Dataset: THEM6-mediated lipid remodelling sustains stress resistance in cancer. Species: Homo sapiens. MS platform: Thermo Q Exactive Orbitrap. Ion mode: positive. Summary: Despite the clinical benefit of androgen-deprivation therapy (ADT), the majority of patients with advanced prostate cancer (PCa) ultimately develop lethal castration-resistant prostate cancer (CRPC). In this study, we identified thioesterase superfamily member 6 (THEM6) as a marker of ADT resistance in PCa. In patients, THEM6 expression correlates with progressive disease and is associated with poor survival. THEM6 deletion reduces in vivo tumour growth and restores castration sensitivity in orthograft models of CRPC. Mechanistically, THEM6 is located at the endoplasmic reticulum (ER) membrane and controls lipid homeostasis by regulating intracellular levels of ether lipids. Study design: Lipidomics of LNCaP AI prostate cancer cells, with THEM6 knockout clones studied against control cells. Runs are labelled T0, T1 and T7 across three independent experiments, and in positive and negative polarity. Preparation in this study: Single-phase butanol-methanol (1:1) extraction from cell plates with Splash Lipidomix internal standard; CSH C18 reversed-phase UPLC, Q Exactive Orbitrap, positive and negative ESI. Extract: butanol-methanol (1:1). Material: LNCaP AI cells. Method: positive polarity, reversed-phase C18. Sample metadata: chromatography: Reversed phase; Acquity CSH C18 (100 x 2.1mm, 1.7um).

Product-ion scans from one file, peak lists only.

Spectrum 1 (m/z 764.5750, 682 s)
64.371[0.04] | 78.694[0.04] | 83.435[0.04] | 102.128[1.00] | 125.253[0.04] | 142.401[0.04] | 165.733[0.04] | 174.621[0.04] | 227.630[0.04] | 266.378[0.04]

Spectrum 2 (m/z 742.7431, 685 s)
79.884[0.08] | 87.922[0.08] | 143.090[0.08] | 177.842[0.09] | 399.944[0.09] | 408.816[0.11] | 510.766[0.54] | 528.780[1.00] | 546.789[0.64]

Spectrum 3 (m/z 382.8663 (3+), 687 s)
91.374[0.01] | 142.948[0.09] | 164.930[0.66] | 244.896[0.07] | 262.907[0.19] | 266.879[0.46] | 284.889[1.00] | 346.846[0.04] | 364.855[0.05] | 382.865[0.03]

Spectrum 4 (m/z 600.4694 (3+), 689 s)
133.085[0.13] | 177.112[0.11] | 284.888[0.05] | 386.837[0.32] | 404.848[1.00] | 415.253[0.37] | 500.229[0.03] | 600.463[0.04] | 729.603[0.03] | 1629.932[0.03]

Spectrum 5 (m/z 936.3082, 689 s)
237.079[1.00] | 237.103[0.05] | 281.035[0.03] | 311.097[0.04] | 381.886[0.03] | 396.109[0.03] | 406.839[0.03] | 572.842[0.03] | 618.593[0.02] | 641.010[0.03]

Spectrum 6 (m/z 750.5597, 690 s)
59.049[0.01] | 88.112[1.00] | 207.064[0.02] | 276.865[0.02] | 280.238[0.02] | 473.056[0.02] | 485.518[0.02] | 569.997[0.02] | 709.373[0.02] | 740.709[0.02]

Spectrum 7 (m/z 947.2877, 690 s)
69.011[0.70] | 78.041[0.72] | 97.010[0.79] | 99.989[0.72] | 111.031[0.78] | 125.040[0.73] | 272.202[0.91] | 438.112[0.87] | 607.068[1.00]

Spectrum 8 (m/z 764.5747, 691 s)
63.018[0.04] | 67.972[0.03] | 102.128[1.00] | 230.232[0.04] | 279.836[0.04] | 496.837[0.04]

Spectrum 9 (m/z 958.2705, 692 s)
66.963[0.04] | 69.045[1.00] | 538.044[0.05] | 610.788[0.04] | 624.695[0.04] | 831.146[0.05]

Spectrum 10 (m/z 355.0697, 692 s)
59.049[0.02] | 73.047[0.56] | 91.058[0.25] | 103.075[0.26] | 104.079[0.03] | 256.889[0.03] | 266.999[0.08] | 274.901[0.06] | 285.010[0.62] | 355.070[1.00]

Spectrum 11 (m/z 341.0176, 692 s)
73.047[1.00] | 75.026[0.02] | 91.057[0.39] | 115.000[0.01] | 185.164[0.02] | 281.050[0.25] | 299.062[0.95] | 324.987[0.36] | 341.017[0.58]

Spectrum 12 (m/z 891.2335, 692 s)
128.937[0.72] | 184.125[0.76] | 347.913[0.77] | 639.020[0.83] | 652.151[1.00] | 803.041[0.87]

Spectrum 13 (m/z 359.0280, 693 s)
73.047[0.07] | 177.088[0.47] | 178.173[0.02] | 189.178[0.02] | 207.099[0.37] | 283.152[0.08] | 299.062[0.02] | 324.989[0.03] | 341.017[0.22] | 359.029[1.00]

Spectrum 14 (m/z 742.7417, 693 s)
131.045[0.07] | 170.832[0.07] | 201.028[0.07] | 259.221[0.07] | 291.829[0.07] | 304.769[0.08] | 426.829[0.08] | 510.766[0.43] | 528.778[1.00] | 546.790[0.56]

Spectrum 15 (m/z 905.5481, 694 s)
73.047[0.20] | 149.045[0.14] | 221.084[0.18] | 225.043[0.24] | 239.095[0.46] | 299.062[0.48] | 341.017[0.14] | 355.070[1.00] | 359.028[0.71] | 429.089[0.66]

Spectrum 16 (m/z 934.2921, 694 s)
219.017[0.85] | 379.847[0.99] | 430.792[0.98] | 439.128[0.92] | 461.280[0.87] | 568.785[0.98] | 616.279[0.91] | 822.073[1.00] | 825.910[0.97] | 915.104[0.96]

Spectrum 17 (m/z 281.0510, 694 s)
73.047[0.04] | 149.024[0.05] | 150.027[0.11] | 151.029[0.04] | 167.961[0.02] | 221.084[0.29] | 239.095[0.64] | 266.999[0.05] | 281.051[1.00]

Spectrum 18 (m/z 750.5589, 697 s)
54.154[0.01] | 61.747[0.02] | 88.112[1.00] | 91.367[0.06] | 118.727[0.02] | 127.698[0.02] | 168.253[0.02] | 229.292[0.02] | 636.585[0.02]

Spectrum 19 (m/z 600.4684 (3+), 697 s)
133.086[0.16] | 164.930[0.03] | 177.112[0.06] | 284.888[0.06] | 386.836[0.35] | 404.847[1.00] | 415.254[0.37] | 600.471[0.10] | 620.014[0.03] | 1070.263[0.03]

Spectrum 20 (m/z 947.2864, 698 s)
199.110[0.88] | 437.112[0.84] | 469.155[0.97] | 540.501[1.00] | 584.474[0.90] | 596.501[0.90] | 714.271[0.92]

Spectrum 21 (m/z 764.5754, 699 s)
57.088[0.04] | 102.128[1.00] | 253.794[0.05] | 264.720[0.04] | 429.803[0.05] | 540.930[0.05] | 605.873[0.05]

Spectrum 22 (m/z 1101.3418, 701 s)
135.106[0.03] | 181.070[0.03] | 237.079[1.00] | 238.079[0.22] | 311.098[0.05] | 542.052[0.04]

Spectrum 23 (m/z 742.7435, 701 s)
59.049[0.09] | 423.996[0.11] | 448.810[0.10] | 510.767[0.38] | 528.780[1.00] | 546.787[0.35] | 630.961[0.11]

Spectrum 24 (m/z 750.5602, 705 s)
84.939[0.01] | 88.112[1.00] | 459.221[0.02] | 463.276[0.02]

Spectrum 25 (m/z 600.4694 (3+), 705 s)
133.086[0.20] | 177.112[0.05] | 284.889[0.11] | 386.837[0.30] | 404.848[1.00] | 415.255[0.42] | 502.823[0.04] | 600.467[0.05] | 659.260[0.03] | 1780.426[0.03]

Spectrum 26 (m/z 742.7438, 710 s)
200.018[0.11] | 510.767[0.65] | 528.777[1.00] | 546.787[0.87]

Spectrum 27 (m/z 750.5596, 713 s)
88.112[1.00] | 102.032[0.01] | 130.134[0.02] | 178.816[0.02] | 331.189[0.02] | 358.066[0.02] | 432.982[0.02] | 515.994[0.02] | 693.969[0.02]

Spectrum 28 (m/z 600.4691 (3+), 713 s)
133.086[0.14] | 177.112[0.10] | 284.889[0.05] | 368.828[0.04] | 382.864[0.04] | 386.838[0.29] | 404.847[1.00] | 415.254[0.36] | 600.468[0.04] | 786.185[0.03]

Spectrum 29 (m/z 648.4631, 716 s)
105.081[0.03] | 442.297[0.04] | 540.969[0.03] | 550.742[0.03] | 648.459[1.00]

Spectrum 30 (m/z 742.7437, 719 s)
126.928[0.09] | 262.122[0.08] | 399.998[0.08] | 426.829[0.10] | 448.204[0.11] | 510.767[0.40] | 528.778[1.00] | 546.786[0.72] | 580.739[0.09]

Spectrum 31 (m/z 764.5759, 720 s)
102.128[1.00] | 115.925[0.04] | 138.056[0.05] | 178.107[0.05] | 360.360[0.05] | 438.243[0.06] | 462.332[0.06]

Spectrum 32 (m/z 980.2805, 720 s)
73.047[0.23] | 167.056[0.21] | 221.085[0.24] | 225.043[0.32] | 239.095[0.55] | 299.062[1.00] | 355.070[0.76] | 359.028[0.79] | 415.040[0.23] | 429.090[0.51]

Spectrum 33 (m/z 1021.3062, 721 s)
81.955[0.80] | 161.045[0.95] | 293.095[0.99] | 566.680[1.00]

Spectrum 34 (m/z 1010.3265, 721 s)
94.009[0.02] | 95.873[0.02] | 107.091[0.03] | 237.079[1.00] | 311.099[0.04] | 356.066[0.02]

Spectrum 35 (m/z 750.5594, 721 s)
54.001[0.01] | 88.112[1.00] | 89.090[0.02] | 118.110[0.02] | 175.885[0.02] | 197.237[0.02] | 341.934[0.02]

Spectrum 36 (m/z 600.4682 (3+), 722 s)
133.086[0.18] | 177.112[0.13] | 284.889[0.10] | 386.838[0.28] | 404.847[1.00] | 404.896[0.04] | 415.253[0.34] | 600.476[0.04] | 827.832[0.04] | 834.504[0.04]

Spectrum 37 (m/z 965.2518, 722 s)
69.967[0.68] | 551.306[0.87] | 663.687[0.93] | 770.825[0.89] | 818.623[0.92] | 955.334[1.00]

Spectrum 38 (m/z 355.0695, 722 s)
73.047[0.53] | 91.057[0.28] | 103.075[0.30] | 104.079[0.08] | 256.889[0.05] | 266.999[0.08] | 268.979[0.03] | 274.902[0.03] | 285.010[0.65] | 355.070[1.00]

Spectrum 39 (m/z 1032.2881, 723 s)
102.853[0.80] | 214.783[0.69] | 267.185[0.73] | 454.800[0.70] | 803.033[0.93] | 822.776[1.00]

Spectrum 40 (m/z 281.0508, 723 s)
73.046[0.03] | 150.026[0.03] | 151.028[0.02] | 167.055[0.01] | 221.084[0.17] | 239.073[0.02] | 239.095[0.44] | 265.019[0.05] | 266.998[0.05] | 281.051[1.00]

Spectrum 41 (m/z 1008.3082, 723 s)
70.916[0.70] | 73.983[0.79] | 280.083[0.75] | 582.669[0.84] | 645.420[0.91] | 706.153[0.92] | 735.907[1.00]

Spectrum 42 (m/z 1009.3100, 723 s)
89.657[0.48] | 91.374[1.00] | 140.144[0.46] | 433.533[0.65] | 524.743[0.54]

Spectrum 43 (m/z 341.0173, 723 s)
73.047[0.64] | 75.026[0.01] | 91.057[0.28] | 148.136[0.01] | 281.051[0.20] | 299.062[1.00] | 324.986[0.22] | 341.017[0.36]

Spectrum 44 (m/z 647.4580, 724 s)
226.167[0.02] | 236.897[0.02] | 258.052[0.02] | 347.179[0.02] | 441.293[0.09] | 450.438[0.02] | 647.460[1.00]

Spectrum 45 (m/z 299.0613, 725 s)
53.046[0.02] | 91.992[0.03] | 93.120[0.03] | 244.286[0.04] | 281.051[0.22] | 299.062[1.00]

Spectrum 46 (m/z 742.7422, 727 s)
136.951[0.06] | 264.322[0.07] | 408.818[0.08] | 426.828[0.11] | 510.766[0.47] | 528.780[1.00] | 541.624[0.08] | 546.787[0.75] | 717.610[0.08] | 733.141[0.07]

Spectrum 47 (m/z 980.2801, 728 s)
149.045[0.18] | 221.084[0.21] | 225.043[0.26] | 239.095[0.42] | 281.051[0.18] | 299.062[1.00] | 355.070[0.62] | 359.029[0.57] | 415.036[0.22] | 429.090[0.35]

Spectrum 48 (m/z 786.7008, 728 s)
71.919[0.04] | 88.112[1.00] | 196.862[0.05] | 424.356[0.05] | 469.735[0.05] | 686.388[0.05] | 706.547[0.05]

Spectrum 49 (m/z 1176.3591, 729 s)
100.100[0.04] | 231.806[0.04] | 237.079[1.00] | 238.081[0.26] | 239.077[0.09]

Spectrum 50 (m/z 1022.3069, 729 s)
91.374[1.00] | 101.573[0.56] | 145.937[0.58] | 158.560[0.69] | 167.511[0.62] | 212.370[0.61] | 212.392[0.63] | 873.212[0.89]

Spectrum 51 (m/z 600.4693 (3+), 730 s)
133.086[0.13] | 177.112[0.09] | 266.879[0.03] | 284.889[0.09] | 386.837[0.28] | 404.847[1.00] | 415.254[0.31] | 543.360[0.03] | 600.468[0.09] | 1455.277[0.03]

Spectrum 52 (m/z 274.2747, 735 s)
107.878[0.01] | 274.274[1.00]

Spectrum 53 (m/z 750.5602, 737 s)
80.104[0.01] | 88.112[1.00] | 121.135[0.02] | 182.948[0.02] | 243.138[0.02] | 335.323[0.02] | 380.731[0.02] | 699.596[0.03]

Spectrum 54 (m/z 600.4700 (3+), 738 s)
133.086[0.17] | 177.112[0.10] | 266.880[0.03] | 284.890[0.06] | 327.201[0.03] | 382.869[0.04] | 386.837[0.37] | 404.848[1.00] | 415.255[0.32] | 600.468[0.09]

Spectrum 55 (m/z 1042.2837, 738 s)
225.043[0.17] | 239.095[0.55] | 299.061[0.61] | 300.060[0.18] | 355.071[1.00] | 356.071[0.44] | 357.070[0.17] | 359.030[0.39] | 360.025[0.15] | 429.089[0.15]

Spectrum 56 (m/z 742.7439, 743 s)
92.859[0.08] | 426.829[0.10] | 433.238[0.08] | 510.766[0.56] | 528.777[1.00] | 546.790[0.64] | 577.856[0.08]

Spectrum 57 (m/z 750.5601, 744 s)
88.112[1.00] | 247.232[0.02] | 486.587[0.02] | 541.843[0.02] | 544.061[0.02] | 665.762[0.02]

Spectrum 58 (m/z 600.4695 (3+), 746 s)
133.086[0.17] | 177.112[0.12] | 284.890[0.06] | 386.836[0.23] | 404.848[1.00] | 415.255[0.41] | 502.826[0.05] | 600.471[0.10] | 1553.469[0.04] | 1638.677[0.04]

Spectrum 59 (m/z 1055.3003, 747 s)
73.047[0.24] | 221.084[0.28] | 225.043[0.30] | 239.095[0.55] | 299.061[0.83] | 300.063[0.33] | 355.070[1.00] | 356.070[0.50] | 359.028[0.41] | 429.089[0.26]

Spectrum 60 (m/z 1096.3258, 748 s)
134.965[0.80] | 599.790[0.93] | 733.326[0.84] | 1055.025[1.00]
